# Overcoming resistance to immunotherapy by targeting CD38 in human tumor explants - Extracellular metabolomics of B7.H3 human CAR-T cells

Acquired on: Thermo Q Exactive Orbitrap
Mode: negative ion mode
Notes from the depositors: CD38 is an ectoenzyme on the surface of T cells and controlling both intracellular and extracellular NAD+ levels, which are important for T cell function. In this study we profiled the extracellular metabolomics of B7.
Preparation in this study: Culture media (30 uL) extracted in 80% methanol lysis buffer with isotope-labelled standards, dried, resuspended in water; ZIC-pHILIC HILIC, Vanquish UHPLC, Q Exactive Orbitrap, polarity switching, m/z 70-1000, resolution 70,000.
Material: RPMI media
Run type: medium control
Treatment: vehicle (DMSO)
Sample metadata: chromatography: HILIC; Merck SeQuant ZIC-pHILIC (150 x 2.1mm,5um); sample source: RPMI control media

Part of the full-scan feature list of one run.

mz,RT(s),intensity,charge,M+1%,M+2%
96.970,508,5.7e6,-,-,-
338.077,511,3.4e6,-,-,-
197.807,511,3.3e6,-,-,-
135.030,512,4.1e8,1,5,1
165.040,512,1.9e8,1,5,1
96.969,512,1.1e7,-,-,-
239.003,512,3.2e6,-,-,-
309.063,513,1.0e8,1,10,2
308.066,513,2.4e7,-,-,-
339.073,513,1.3e7,-,-,-
329.072,513,2.7e6,1,12,15
299.061,513,2.7e6,-,-,-
307.047,514,2.9e8,1,10,2
279.052,514,2.8e8,1,8,2
306.051,514,7.2e7,-,-,-
337.058,514,7.1e7,1,10,3
278.056,514,6.8e7,-,-,-
336.061,514,1.8e7,-,-,-
263.057,514,1.2e7,1,8,-
327.056,514,6.2e6,1,11,-
130.087,514,4.0e6,-,-,-
262.061,514,2.9e6,1,18,31
163.024,516,2.5e8,1,5,1
335.042,516,1.5e8,1,11,3
103.003,516,5.1e7,1,3,1
334.046,516,3.8e7,-,-,-
291.052,516,3.9e6,-,-,-
323.078,517,5.4e7,1,11,2
128.035,517,3.9e7,-,-,-
353.089,517,1.8e7,1,13,3
322.082,517,1.4e7,-,-,-
258.982,517,6.4e6,-,-,-
260.979,517,6.3e6,1,8,-
242.066,517,5.3e6,1,13,-
352.093,517,5.1e6,-,-,-
343.088,517,3.2e6,-,-,-
351.073,518,6.2e7,1,12,2
350.077,518,1.5e7,-,-,-
226.996,518,4.4e6,-,-,-
280.103,519,3.5e6,-,-,-
245.077,520,3.1e6,1,9,-
115.003,521,7.7e6,-,-,-
319.006,521,7.5e6,1,16,40
283.029,521,4.5e6,-,-,-
89.024,523,2.6e7,-,-,-
190.035,523,1.2e7,1,8,-
290.088,523,3.7e6,1,15,-
129.019,526,7.6e6,-,-,-
333.063,526,3.9e6,-,-,-
145.019,526,2.7e6,-,-,-
89.024,527,2.3e7,-,-,-
144.006,527,3.9e6,-,-,-
145.014,528,4.7e8,1,5,1
115.003,528,1.3e7,1,5,-
214.997,528,1.0e7,-,-,-
180.990,528,5.0e6,1,8,45
216.993,528,3.3e6,-,-,-
118.051,529,1.7e7,-,-,-
92.928,529,4.2e6,-,-,-
94.925,529,3.0e6,-,-,-
174.040,531,5.7e6,-,-,-
215.046,531,5.0e6,-,-,-
378.072,531,4.9e6,-,-,-
219.050,531,4.8e6,1,13,-
158.082,531,3.3e6,-,-,-
128.035,532,1.8e8,1,6,-
96.970,532,2.0e7,-,-,-
215.024,532,8.7e6,-,-,-
129.019,533,5.7e7,1,5,1
191.019,533,2.8e7,1,6,-
308.098,533,2.0e7,1,13,-
217.018,533,3.6e6,-,-,-
99.009,533,3.4e6,-,-,-
215.032,534,1.6e9,1,7,34
154.062,534,1.0e8,1,7,1
118.051,534,3.0e7,1,4,-
379.068,534,1.6e7,1,14,-
231.062,534,9.1e6,1,10,-
163.073,534,7.6e6,-,-,-
105.019,534,6.9e6,-,-,-
130.062,534,3.6e6,-,-,-
164.012,534,3.4e6,-,-,-
197.022,535,6.5e6,-,-,-
96.970,536,2.8e7,-,-,-
98.967,536,9.7e6,-,-,-
117.019,536,5.0e6,-,-,-
226.996,537,5.4e6,-,-,-
294.082,537,4.7e6,1,11,-
166.027,537,2.7e6,-,-,-
101.024,539,1.2e7,-,-,-
161.009,539,6.5e6,-,-,-
217.037,540,3.1e6,-,-,-
165.040,541,6.6e8,1,6,1
130.051,541,3.1e7,1,7,-
94.980,541,1.2e7,-,-,-
143.035,541,1.1e7,-,-,-
365.053,541,3.9e6,1,21,-
337.058,541,3.1e6,-,-,-
307.114,541,3.1e6,-,-,-
353.089,542,2.2e8,1,12,3
339.073,542,1.8e8,1,11,3
352.093,542,5.7e7,-,-,-
338.077,542,4.5e7,-,-,-
195.051,542,1.4e7,1,6,-
88.040,542,1.1e7,1,3,-
131.035,542,7.8e6,-,-,-
369.084,542,2.9e6,-,-,-
89.024,543,6.6e7,-,-,-
533.152,543,7.4e6,1,22,-
310.114,543,3.0e6,1,15,-
71.014,544,2.8e7,1,4,-
85.029,544,7.4e6,-,-,-
269.087,545,3.7e6,1,13,-
541.137,545,3.1e6,-,-,-
89.024,547,7.9e7,1,3,1
119.035,547,1.9e7,1,5,2
149.045,547,5.1e6,-,-,-
95.014,547,3.6e6,1,10,-
130.087,547,3.1e6,-,-,-
114.056,547,2.7e6,-,-,-
179.056,548,7.5e7,1,7,1
113.024,548,6.6e7,1,5,1
295.042,548,2.1e7,1,10,11
359.119,548,1.6e7,1,15,5
87.009,548,7.1e6,-,-,-
75.009,548,3.4e6,-,-,-
101.024,549,4.9e7,1,5,1
143.035,549,2.2e7,1,7,-
131.035,549,1.6e7,1,6,-
85.029,549,9.3e6,1,6,-
125.024,549,7.1e6,1,7,-
331.047,549,3.5e6,1,14,-
83.014,549,3.4e6,-,-,-
161.045,550,7.8e7,1,7,1
71.014,551,3.0e7,-,-,-
366.109,552,2.7e7,-,-,-
547.167,552,8.1e6,1,19,6
555.155,552,5.7e6,1,22,7
283.029,552,3.3e6,-,-,-
367.105,553,1.0e8,1,13,3
554.158,553,2.8e6,-,-,-
351.073,555,4.0e6,1,10,-
203.020,555,3.3e6,-,-,-
325.125,556,4.2e7,1,12,2
71.014,556,1.1e7,-,-,-
94.980,557,2.1e7,-,-,-
145.062,558,7.3e8,1,6,1
127.051,558,5.2e7,1,5,-
313.112,558,1.5e7,1,11,-
321.063,558,4.5e6,1,17,-
382.103,558,3.3e6,-,-,-
333.110,558,2.7e6,1,16,-
128.035,559,3.7e7,1,5,1
383.100,559,1.4e7,1,16,3
124.007,559,9.0e6,1,3,-
146.059,559,5.2e6,1,5,-
291.130,559,2.9e6,1,10,-
195.051,560,2.8e7,1,6,2
379.068,560,1.1e7,1,13,3
167.043,560,8.3e6,-,-,-
378.072,560,2.8e6,-,-,-
113.035,560,2.7e6,-,-,-
293.098,562,3.0e6,1,14,-
124.007,563,1.5e7,1,2,5
266.087,563,3.3e6,1,12,-
363.073,564,1.4e7,1,14,2
362.077,564,4.0e6,-,-,-
142.998,564,3.8e6,-,-,-
299.097,564,3.2e6,1,11,-
349.058,565,3.9e6,1,12,-
131.046,566,9.4e7,1,5,1
375.037,566,8.6e6,1,12,5
174.017,566,8.2e6,-,-,-
347.042,566,3.1e6,1,15,-
359.042,567,6.0e7,1,13,3
113.035,567,1.7e7,1,5,-
358.046,567,1.5e7,-,-,-
114.019,567,8.2e6,1,5,-
278.998,567,3.2e6,1,6,-
175.024,568,4.3e8,1,7,1
115.003,568,1.1e7,1,5,-
317.032,568,8.3e6,1,10,3
226.996,568,4.0e6,1,6,35
351.056,570,1.1e7,1,14,3
421.096,571,4.6e6,1,16,-
261.072,573,3.5e6,1,10,-
186.004,574,9.6e6,1,7,-
362.036,574,3.6e6,-,-,-
125.024,575,2.9e6,-,-,-
225.099,576,6.1e6,1,11,-
367.051,578,1.0e7,1,14,3
94.980,579,2.0e7,-,-,-
104.035,581,2.5e7,-,-,-
273.025,582,6.0e6,1,11,-
243.014,583,5.9e6,1,9,-
145.014,585,1.2e7,-,-,-
173.009,585,4.7e6,1,7,-
104.035,586,4.0e7,1,3,1
129.019,586,1.4e7,1,6,-
74.025,586,9.6e6,1,2,-
87.009,586,5.1e6,-,-,-
247.045,586,2.8e6,-,-,-
196.072,589,5.9e6,1,10,-
128.035,590,2.8e7,1,6,1
131.082,590,4.1e6,1,7,-
131.035,590,3.0e6,-,-,-
146.046,593,2.1e8,1,6,1
102.056,593,1.0e7,1,5,-
152.059,593,8.8e6,-,-,-
315.080,593,6.5e6,1,11,-
168.027,593,4.6e6,1,7,-
174.040,594,4.8e6,1,6,-
174.088,594,4.7e6,1,6,-
267.011,594,2.8e6,1,8,9
131.082,595,5.5e6,1,5,-
287.049,602,6.0e6,1,9,4
132.030,603,1.6e8,1,4,1
137.040,603,8.2e6,-,-,-
115.003,603,4.5e6,1,4,-
88.040,603,4.2e6,1,3,-
154.012,603,3.4e6,-,-,-
94.980,604,2.0e7,-,-,-
75.009,604,5.3e6,1,4,-
435.078,608,5.7e6,1,18,4
364.069,608,4.7e6,1,14,3
337.105,609,1.0e7,1,10,2
277.056,611,9.1e6,1,11,2
89.024,612,6.6e6,-,-,-
166.014,612,3.5e6,1,9,-
122.024,612,2.8e6,1,6,-
164.056,616,6.0e7,1,6,1
89.024,617,6.5e6,-,-,-
274.104,617,4.2e6,1,12,-
117.019,619,3.8e7,1,4,1
145.014,621,3.5e6,-,-,-
260.023,623,4.1e6,1,10,5
409.042,627,3.7e7,1,13,4
391.032,627,2.9e7,1,15,3
408.046,627,9.3e6,-,-,-
390.036,627,7.8e6,-,-,-
426.057,627,3.3e6,-,-,-
87.009,628,1.6e7,-,-,-
427.053,630,1.4e7,1,15,3
419.067,630,6.0e6,1,15,3
191.019,631,9.7e7,1,7,1
147.030,631,6.2e7,1,6,1
209.030,631,2.2e7,1,7,2
383.046,631,1.5e7,1,15,4
401.057,631,1.5e7,1,14,4
455.084,631,8.9e6,1,14,5
145.014,631,4.6e6,-,-,-
129.019,632,4.8e7,-,-,-
94.980,632,2.2e7,-,-,-
111.008,632,8.2e6,1,6,3
165.040,632,5.3e6,1,6,-
99.008,632,5.0e6,-,-,-
85.029,632,4.2e6,1,4,-
101.024,633,2.6e7,-,-,-
260.998,634,5.4e6,1,5,11
120.012,635,1.0e7,1,3,4
239.016,636,1.4e8,1,6,9
96.969,636,1.8e7,-,-,-
99.009,636,4.6e6,1,5,-
163.024,636,3.6e6,-,-,-
151.984,636,3.1e6,-,-,-
247.030,636,2.8e6,-,-,-
425.037,638,4.4e6,1,13,-
207.014,638,3.4e6,1,9,-
78.959,639,1.3e7,-,-,-
336.993,639,7.8e6,1,7,10
407.027,639,7.2e6,1,15,-
288.996,640,9.0e6,1,8,3
307.007,640,3.7e6,1,9,-
96.969,642,3.4e8,1,0,1
174.947,643,1.2e7,-,-,-
390.900,643,7.0e6,-,-,-
96.969,645,3.7e8,1,0,1
194.946,645,2.9e8,1,0,2
176.936,645,2.2e8,-,-,-
292.923,645,5.4e7,1,1,3
78.959,645,4.5e7,-,-,-
158.925,645,1.3e7,-,-,-
254.913,645,1.3e7,-,-,-
334.879,645,9.9e6,1,7,4
314.905,645,7.4e6,-,-,-
236.902,645,7.3e6,-,-,-
412.882,645,5.4e6,-,-,-
89.024,645,4.9e6,-,-,-
398.886,645,4.3e6,-,-,-
178.940,645,3.4e6,-,-,-
414.845,646,2.0e7,1,5,3
512.822,646,1.4e7,1,5,5
216.928,647,6.7e6,-,-,-
128.035,648,1.7e7,1,6,-
89.024,649,5.2e6,-,-,-
177.004,653,4.6e6,1,6,-
377.016,653,2.9e6,1,14,-
133.014,654,3.9e7,1,5,1
105.019,654,2.0e7,1,4,1
115.003,654,5.5e6,1,3,-
363.068,654,3.6e6,1,16,7
461.044,654,3.0e6,1,14,8
277.032,654,2.9e6,1,8,-
179.056,656,1.0e8,1,6,1
365.053,657,7.3e6,1,13,3
345.057,657,4.7e6,1,18,3
273.072,657,2.9e6,1,12,-
433.134,664,5.9e6,1,15,3
335.157,665,4.8e7,1,13,2
245.125,665,8.4e6,1,10,-
173.104,665,7.2e6,1,8,-
75.009,665,2.7e6,-,-,-
272.040,667,2.9e6,1,11,-
393.011,668,4.4e6,1,16,4
89.024,671,4.7e6,-,-,-
113.024,671,2.7e6,-,-,-
135.030,672,2.4e8,1,0,1
207.014,672,5.5e7,1,6,2
415.036,672,3.3e6,1,12,-
423.022,673,2.5e8,1,14,3
422.026,673,6.0e7,-,-,-
136.033,673,1.1e7,1,2,1
351.037,673,2.7e6,1,10,-
94.980,675,1.8e7,-,-,-
105.019,683,3.9e6,-,-,-
94.980,686,1.6e7,-,-,-
89.024,687,3.9e6,-,-,-
205.035,691,3.2e6,1,8,-
440.132,694,3.2e6,1,23,4
455.084,694,2.7e6,1,16,4
118.998,698,7.7e6,1,3,-
89.024,704,3.3e6,-,-,-
307.151,707,3.0e6,1,14,-
199.969,711,5.7e6,1,3,9
313.004,711,5.4e6,1,6,3
94.980,712,1.7e7,-,-,-
165.040,712,7.7e6,1,6,1
209.030,712,4.4e6,1,6,1
88.988,712,4.2e6,-,-,-
287.953,719,3.2e6,-,-,-
88.988,720,9.5e7,1,2,1
288.949,720,1.2e7,-,-,-
210.972,720,9.4e6,1,1,3
220.939,720,7.3e6,1,3,3
270.938,720,3.4e6,-,-,-
200.965,720,2.8e6,1,5,2
94.980,724,1.6e7,-,-,-
96.960,730,1.3e8,1,0,7
216.909,731,1.1e7,-,-,-
174.937,731,5.3e6,-,-,-
194.927,732,7.3e7,1,0,9
118.942,732,3.2e6,-,-,-
128.035,732,3.1e6,-,-,-
173.009,736,5.7e6,1,7,2
129.019,736,3.9e6,-,-,-
294.993,737,6.5e6,1,5,4
191.019,738,1.4e8,1,7,2
111.008,738,9.6e6,1,6,-
89.024,741,2.7e6,-,-,-
216.981,745,6.8e6,1,8,5
94.980,748,1.6e7,-,-,-
131.082,751,1.8e7,1,6,-
94.980,756,1.6e7,-,-,-
116.983,789,1.6e7,1,3,-
189.004,804,5.0e6,1,7,1
319.063,810,3.5e6,-,-,-
146.101,811,4.3e6,1,3,-
145.098,813,6.8e7,1,0,-
94.980,813,1.7e7,-,-,-
131.082,824,3.2e6,-,-,-
369.198,836,5.5e6,-,-,-
101.024,838,3.0e6,-,-,-
173.104,842,3.2e8,1,6,-
94.980,842,1.9e7,-,-,-
521.326,842,1.7e7,1,22,4
131.082,843,6.5e7,1,5,-
347.216,843,1.4e7,1,13,2
695.441,843,7.8e6,1,32,6
156.078,843,7.0e6,1,6,-
174.101,843,4.3e6,1,7,-
183.112,844,2.7e6,-,-,-
195.086,845,3.8e6,1,9,-
172.958,859,1.0e7,-,-,-
154.947,859,3.1e6,-,-,-
94.980,861,1.7e7,-,-,-
194.906,883,2.0e7,-,-,-
195.905,883,3.3e6,-,-,-
272.883,889,7.2e6,-,-,-
94.980,893,1.5e7,-,-,-
94.980,916,1.3e7,-,-,-
254.981,929,3.0e6,1,6,4
94.980,1022,1.3e7,-,-,-
100.985,1044,1.1e7,-,-,-
80.012,1054,9.2e6,-,-,-
94.980,1056,1.1e7,-,-,-
96.988,1056,6.0e6,-,-,-
368.884,1060,6.5e6,-,-,-
145.983,1060,4.5e6,-,-,-
707.772,1060,2.8e6,-,-,-
813.736,1060,2.7e6,-,-,-
